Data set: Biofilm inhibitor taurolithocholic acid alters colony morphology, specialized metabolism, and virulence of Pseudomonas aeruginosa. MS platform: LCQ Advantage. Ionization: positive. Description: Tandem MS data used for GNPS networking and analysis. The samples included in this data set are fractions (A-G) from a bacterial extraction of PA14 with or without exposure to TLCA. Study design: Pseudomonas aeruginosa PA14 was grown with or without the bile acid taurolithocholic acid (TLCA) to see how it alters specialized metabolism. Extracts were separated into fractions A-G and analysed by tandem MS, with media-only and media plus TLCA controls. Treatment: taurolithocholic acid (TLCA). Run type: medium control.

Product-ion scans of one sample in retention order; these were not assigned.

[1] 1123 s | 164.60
{"mz": [164.60, 150.42, 149.08, 134.34, 133.58, 132.63, 131.50, 122.88, 119.39, 89.65],
 "intensity": [930, 705, 96, 49, 96, 999, 67, 242, 126, 92]}

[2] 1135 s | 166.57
{"mz": [166.64, 152.44, 148.80, 138.97, 134.70, 133.67, 119.77, 110.95, 104.69, 82.74],
 "intensity": [484, 999, 611, 173, 433, 210, 883, 102, 118, 133]}

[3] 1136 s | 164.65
{"mz": [164.47, 150.52, 147.89, 147.21, 136.76, 132.59, 131.79, 107.68, 106.58, 105.91],
 "intensity": [648, 789, 194, 172, 83, 999, 362, 62, 192, 141]}

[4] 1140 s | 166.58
{"mz": [166.87, 162.48, 152.61, 148.51, 147.03, 138.68, 136.84, 134.71, 120.12, 104.01],
 "intensity": [235, 65, 493, 408, 34, 108, 97, 400, 999, 93]}

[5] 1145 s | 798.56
{"mz": [794.41, 769.97, 762.65, 729.58, 727.01, 673.18, 586.96, 451.05],
 "intensity": [319, 999, 160, 710, 666, 166, 94, 150]}

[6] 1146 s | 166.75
{"mz": [166.73, 152.42, 148.58, 147.82, 134.69, 130.29, 124.83, 120.65, 119.78, 96.58],
 "intensity": [176, 942, 368, 39, 999, 77, 162, 51, 782, 45]}

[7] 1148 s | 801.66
{"mz": [801.85, 780.24, 779.29, 742.70, 701.53, 538.98, 512.75, 468.90, 460.17, 364.97],
 "intensity": [430, 127, 68, 105, 343, 999, 579, 136, 373, 132]}

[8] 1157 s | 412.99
{"mz": [413.04, 391.41, 367.35, 365.36, 301.90, 300.95, 300.29, 295.26, 276.76, 168.17],
 "intensity": [999, 21, 7, 6, 13, 39, 16, 15, 6, 6]}

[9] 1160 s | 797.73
{"mz": [797.72, 788.16, 776.88, 770.37, 766.13, 764.18, 754.03, 752.59, 744.70, 688.79],
 "intensity": [253, 291, 320, 183, 209, 183, 413, 334, 326, 999]}

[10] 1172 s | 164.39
{"mz": [164.72, 150.46, 149.59, 146.77, 136.64, 132.56, 117.87, 106.38, 104.74, 59.51],
 "intensity": [115, 202, 275, 450, 52, 999, 57, 564, 138, 188]}

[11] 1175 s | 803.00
{"mz": [801.48, 793.94, 765.91, 748.72, 730.40, 674.68, 651.02, 570.66, 563.50, 413.18],
 "intensity": [281, 141, 146, 286, 999, 138, 135, 433, 323, 515]}

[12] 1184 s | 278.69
{"mz": [278.82, 264.70, 259.88, 246.28, 242.77, 204.43, 166.90, 163.34, 148.74, 145.83],
 "intensity": [457, 90, 180, 103, 187, 999, 100, 98, 637, 121]}

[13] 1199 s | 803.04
{"mz": [802.96, 789.72, 784.38, 782.70, 743.02, 740.90, 683.52, 617.00, 412.94, 410.58],
 "intensity": [413, 170, 371, 154, 237, 395, 163, 267, 999, 140]}

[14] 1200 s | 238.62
{"mz": [238.69, 220.81, 210.60, 191.00, 178.85, 162.75, 148.74, 131.28, 116.50, 87.50],
 "intensity": [255, 165, 268, 72, 49, 999, 84, 36, 115, 37]}

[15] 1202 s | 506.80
{"mz": [504.60, 474.17, 438.62, 437.80, 417.16, 395.67, 385.67, 384.00, 344.33, 338.68],
 "intensity": [493, 768, 278, 999, 627, 289, 433, 452, 281, 533]}

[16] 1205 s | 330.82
{"mz": [316.34, 312.78, 311.90, 302.27, 294.91, 276.87, 184.70, 182.41],
 "intensity": [51, 341, 41, 32, 999, 117, 42, 91]}

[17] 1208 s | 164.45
{"mz": [150.50, 149.65, 146.52, 142.46, 138.94, 132.73, 131.99, 121.74, 102.71],
 "intensity": [999, 99, 56, 50, 64, 96, 271, 235, 144]}

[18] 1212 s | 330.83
{"mz": [330.91, 312.72, 294.88, 276.91, 274.74, 269.03, 202.67, 182.77, 164.77, 150.88],
 "intensity": [204, 305, 999, 154, 112, 87, 175, 81, 114, 82]}

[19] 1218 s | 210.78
{"mz": [192.73, 182.44, 178.82, 168.79, 164.81, 157.62, 148.76, 140.67, 118.95, 108.56],
 "intensity": [356, 61, 116, 60, 46, 48, 999, 52, 50, 58]}

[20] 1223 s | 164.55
{"mz": [164.85, 150.40, 148.96, 146.77, 137.50, 132.71, 131.91, 122.75],
 "intensity": [678, 999, 255, 318, 128, 852, 330, 248]}

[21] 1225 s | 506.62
{"mz": [506.93, 489.34, 476.98, 474.12, 471.04, 462.27, 451.81, 438.99, 426.38, 282.91],
 "intensity": [407, 381, 782, 372, 702, 641, 686, 544, 999, 355]}

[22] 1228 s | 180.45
{"mz": [180.78, 162.73, 148.59, 122.81],
 "intensity": [120, 999, 325, 353]}

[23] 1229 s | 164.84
{"mz": [164.77, 150.54, 149.84, 147.00, 132.53, 120.51, 119.86, 116.59, 106.80, 102.09],
 "intensity": [244, 329, 228, 84, 999, 129, 67, 202, 154, 92]}

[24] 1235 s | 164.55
{"mz": [164.70, 150.46, 149.74, 147.87, 145.91, 136.70, 132.68, 131.86, 108.81, 107.67],
 "intensity": [266, 526, 347, 36, 61, 459, 999, 366, 142, 68]}

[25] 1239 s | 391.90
{"mz": [278.66, 277.98, 260.49, 259.84, 166.62, 162.90, 149.90, 148.89, 112.52],
 "intensity": [943, 46, 297, 107, 440, 55, 35, 999, 37]}

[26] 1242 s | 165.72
{"mz": [150.50, 148.14, 146.33, 136.90, 133.53, 132.66, 130.88, 119.65, 74.53, 73.79],
 "intensity": [999, 491, 112, 316, 396, 831, 105, 674, 104, 220]}

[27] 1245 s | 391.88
{"mz": [278.64, 277.57, 260.36, 166.65, 162.86, 148.92, 148.31, 112.49],
 "intensity": [980, 34, 289, 531, 33, 999, 31, 59]}

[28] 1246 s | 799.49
{"mz": [789.15, 773.04, 755.83, 754.33, 739.28, 708.77, 703.07, 690.09, 681.84, 427.77],
 "intensity": [226, 999, 229, 186, 225, 508, 203, 624, 203, 198]}

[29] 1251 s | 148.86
{"mz": [148.74, 134.45, 129.77, 116.53, 115.84, 102.58],
 "intensity": [120, 364, 60, 999, 32, 34]}

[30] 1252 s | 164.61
{"mz": [164.82, 150.65, 149.94, 146.69, 132.65, 131.60, 122.98, 107.69, 90.76, 88.69],
 "intensity": [999, 145, 426, 78, 519, 98, 109, 98, 261, 86]}

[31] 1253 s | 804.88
{"mz": [759.89, 752.23, 716.34, 661.64, 650.50, 540.17, 438.17, 413.93, 413.00, 412.39],
 "intensity": [202, 323, 294, 283, 134, 202, 312, 921, 999, 343]}

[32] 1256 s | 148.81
{"mz": [148.79, 146.78, 134.35, 129.80, 116.53, 84.66, 72.86],
 "intensity": [252, 64, 270, 71, 999, 53, 35]}

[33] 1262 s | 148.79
{"mz": [148.95, 134.41, 133.60, 130.69, 129.90, 116.48, 115.23],
 "intensity": [80, 448, 35, 31, 36, 999, 48]}

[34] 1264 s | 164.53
{"mz": [164.16, 150.18, 146.54, 133.62, 132.64, 131.84, 116.50, 105.86, 104.68, 85.94],
 "intensity": [486, 321, 365, 155, 999, 429, 129, 183, 292, 185]}

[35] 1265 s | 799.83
{"mz": [774.76, 771.57, 752.96, 718.54, 699.54, 669.68, 616.73, 609.28, 601.11],
 "intensity": [246, 693, 999, 303, 153, 182, 128, 606, 989]}

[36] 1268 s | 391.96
{"mz": [279.56, 278.69, 278.04, 260.45, 259.44, 180.59, 166.67, 149.84, 148.92, 112.47],
 "intensity": [53, 805, 90, 321, 55, 36, 518, 46, 999, 62]}

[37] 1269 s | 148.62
{"mz": [148.95, 148.29, 134.36, 133.49, 129.81, 116.50, 113.57, 101.69],
 "intensity": [83, 290, 468, 34, 78, 999, 87, 63]}

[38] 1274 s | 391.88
{"mz": [278.60, 260.29, 259.28, 180.61, 166.69, 162.76, 148.90, 112.60],
 "intensity": [872, 286, 35, 52, 428, 40, 999, 36]}

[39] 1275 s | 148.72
{"mz": [148.72, 134.38, 130.94, 129.71, 116.57, 115.52, 114.65, 101.79, 84.54],
 "intensity": [116, 475, 39, 76, 999, 53, 41, 50, 35]}

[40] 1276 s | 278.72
{"mz": [278.61, 260.75, 232.44, 225.25, 204.46, 203.72, 202.52, 180.60, 166.62, 148.89],
 "intensity": [512, 105, 124, 160, 999, 102, 112, 87, 408, 368]}

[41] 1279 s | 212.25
{"mz": [194.64, 186.74, 184.66, 176.78, 166.76, 149.76, 148.87, 136.92],
 "intensity": [999, 58, 49, 41, 269, 204, 323, 291]}

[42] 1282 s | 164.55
{"mz": [164.23, 150.49, 148.16, 146.72, 135.75, 132.54, 131.89, 114.99, 107.77, 101.67],
 "intensity": [154, 999, 437, 724, 307, 678, 248, 142, 64, 157]}

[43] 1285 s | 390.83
{"mz": [278.66, 260.37, 180.71, 166.64, 148.87],
 "intensity": [672, 193, 54, 433, 999]}

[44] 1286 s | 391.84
{"mz": [278.63, 260.31, 259.18, 180.70, 166.66, 162.86, 148.89],
 "intensity": [752, 357, 31, 52, 526, 31, 999]}

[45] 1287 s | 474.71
{"mz": [394.23, 393.24, 380.28, 376.57, 366.21, 365.31, 352.31, 351.48, 348.69, 334.42],
 "intensity": [560, 145, 999, 130, 648, 190, 900, 237, 184, 485]}

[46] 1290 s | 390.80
{"mz": [278.69, 278.00, 260.39, 180.59, 166.64, 162.86, 148.87],
 "intensity": [779, 55, 156, 32, 532, 46, 999]}

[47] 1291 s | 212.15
{"mz": [200.52, 194.76, 194.07, 182.72, 180.48, 175.64, 166.70, 149.82],
 "intensity": [316, 159, 538, 353, 102, 110, 263, 999]}

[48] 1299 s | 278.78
{"mz": [278.61, 265.35, 264.40, 250.54, 222.81, 204.53, 203.74, 166.57, 148.91, 112.45],
 "intensity": [59, 46, 52, 60, 60, 188, 57, 999, 349, 60]}

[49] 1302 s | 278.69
{"mz": [278.86, 264.24, 260.55, 246.97, 234.49, 204.44, 201.93, 180.46, 166.70, 148.83],
 "intensity": [121, 66, 62, 88, 59, 522, 33, 109, 999, 845]}

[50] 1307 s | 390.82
{"mz": [278.63, 260.46, 259.79, 180.67, 166.67, 162.86, 148.89, 112.49],
 "intensity": [846, 126, 57, 50, 560, 30, 999, 53]}

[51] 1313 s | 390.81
{"mz": [278.65, 260.31, 180.72, 166.66, 162.94, 148.90],
 "intensity": [754, 164, 57, 534, 39, 999]}

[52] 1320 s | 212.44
{"mz": [200.17, 198.59, 194.55, 180.42, 179.41, 166.19, 150.60, 149.66, 138.67, 129.55],
 "intensity": [107, 67, 445, 78, 76, 126, 63, 999, 174, 74]}

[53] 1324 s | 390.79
{"mz": [278.66, 260.49, 259.68, 166.66, 162.88, 148.87, 112.62],
 "intensity": [768, 176, 82, 541, 34, 999, 39]}

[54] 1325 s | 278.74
{"mz": [278.81, 263.77, 250.20, 233.03, 204.47, 203.75, 202.54, 197.96, 166.76, 148.85],
 "intensity": [170, 72, 73, 58, 999, 125, 96, 60, 316, 829]}

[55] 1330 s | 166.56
{"mz": [166.65, 152.54, 148.60, 137.95, 134.50, 133.41, 124.50, 120.58, 119.90, 104.74],
 "intensity": [87, 999, 298, 72, 396, 73, 77, 71, 751, 191]}

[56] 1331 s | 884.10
{"mz": [883.92, 871.86, 868.34, 865.91, 837.79, 836.72, 644.95, 590.14, 524.69, 508.24],
 "intensity": [999, 210, 400, 276, 266, 231, 272, 322, 527, 383]}

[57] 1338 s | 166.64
{"mz": [166.61, 152.55, 148.75, 139.09, 134.57, 133.55, 122.68, 120.94, 119.91, 106.38],
 "intensity": [525, 999, 651, 85, 638, 261, 188, 137, 790, 93]}

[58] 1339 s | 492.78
{"mz": [432.61, 412.32, 398.15, 393.41, 392.55, 366.61, 351.82, 328.42, 290.47, 268.63],
 "intensity": [372, 999, 617, 438, 396, 629, 322, 525, 329, 771]}

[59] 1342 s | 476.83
{"mz": [476.82, 463.05, 395.42, 381.17, 379.78, 353.45, 352.67, 351.37, 347.31, 335.28],
 "intensity": [462, 485, 527, 999, 501, 724, 545, 813, 449, 481]}

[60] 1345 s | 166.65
{"mz": [166.69, 152.49, 151.57, 150.46, 148.79, 147.59, 134.70, 133.48, 120.83, 119.86],
 "intensity": [135, 877, 82, 42, 215, 42, 999, 200, 89, 480]}
